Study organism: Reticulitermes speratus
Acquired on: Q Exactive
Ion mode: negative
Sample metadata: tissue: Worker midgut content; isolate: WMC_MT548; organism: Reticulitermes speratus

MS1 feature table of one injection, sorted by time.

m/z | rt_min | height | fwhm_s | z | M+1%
768.5528 | 35.92 | 1.1e5 | 14 | 1 | 47
700.5273 | 36.00 | 1.7e5 | 34 | 1 | 41
626.5352 | 36.03 | 2.6e5 | 13 | 1 | 43
616.5063 | 36.03 | 6.1e4 | 11 | 1 | 56
625.5147 | 36.14 | 5.3e4 | 21 | - | -
608.5247 | 36.17 | 3.5e5 | 23 | 1 | 41
598.4956 | 36.17 | 7.9e4 | 21 | 1 | 32
439.4146 | 36.25 | 4.9e4 | 10 | 1 | 37
730.5379 | 36.28 | 5.5e5 | 10 | 1 | 50
697.5642 | 36.28 | 2.2e5 | 18 | 1 | 46
798.5253 | 36.28 | 5.6e4 | 10 | 1 | 52
715.5746 | 36.28 | 5.4e4 | 31 | 1 | 38
814.4999 | 36.28 | 5.1e4 | 8 | - | -
304.9137 | 36.31 | 1.1e5 | 431 | - | -
798.6079 | 36.42 | 7.9e4 | 11 | 1 | 47
756.5532 | 36.48 | 1.4e5 | 14 | 1 | 39
806.5903 | 36.55 | 2.5e5 | 17 | 1 | 48
726.5431 | 36.59 | 2.3e5 | 15 | 1 | 43
803.6271 | 36.62 | 8.3e4 | 19 | 1 | 42
816.6107 | 36.65 | 1.0e5 | 13 | 1 | 47
750.5426 | 36.69 | 3.1e5 | 13 | 1 | 49
610.5401 | 36.69 | 1.1e5 | 14 | 1 | 48
640.5511 | 36.69 | 8.6e4 | 15 | 1 | 49
968.5799 | 36.76 | 5.5e4 | 14 | - | -
884.5687 | 36.76 | 5.2e4 | 14 | 1 | 37
832.6051 | 36.79 | 3.2e6 | 14 | 1 | 52
900.5924 | 36.79 | 3.3e5 | 14 | 1 | 52
916.5660 | 36.79 | 3.0e5 | 14 | 1 | 62
822.5766 | 36.79 | 1.3e5 | 17 | 1 | 54
984.5531 | 36.79 | 8.8e4 | 14 | 1 | 71
849.5951 | 36.79 | 6.8e4 | 12 | - | -
962.5620 | 36.79 | 5.3e4 | 14 | 1 | 55
352.8528 | 36.86 | 2.8e5 | 8 | 1 | 7
366.9047 | 36.86 | 8.5e4 | 8 | - | -
420.8401 | 36.86 | 8.1e4 | 8 | - | -
436.8137 | 36.86 | 7.5e4 | 8 | - | -
660.7077 | 36.86 | 4.6e4 | 13 | - | -
858.6212 | 36.89 | 5.5e4 | 23 | 1 | 43
856.4977 | 36.89 | 5.1e4 | 15 | 1 | 49
726.5426 | 36.93 | 2.4e6 | 13 | 1 | 46
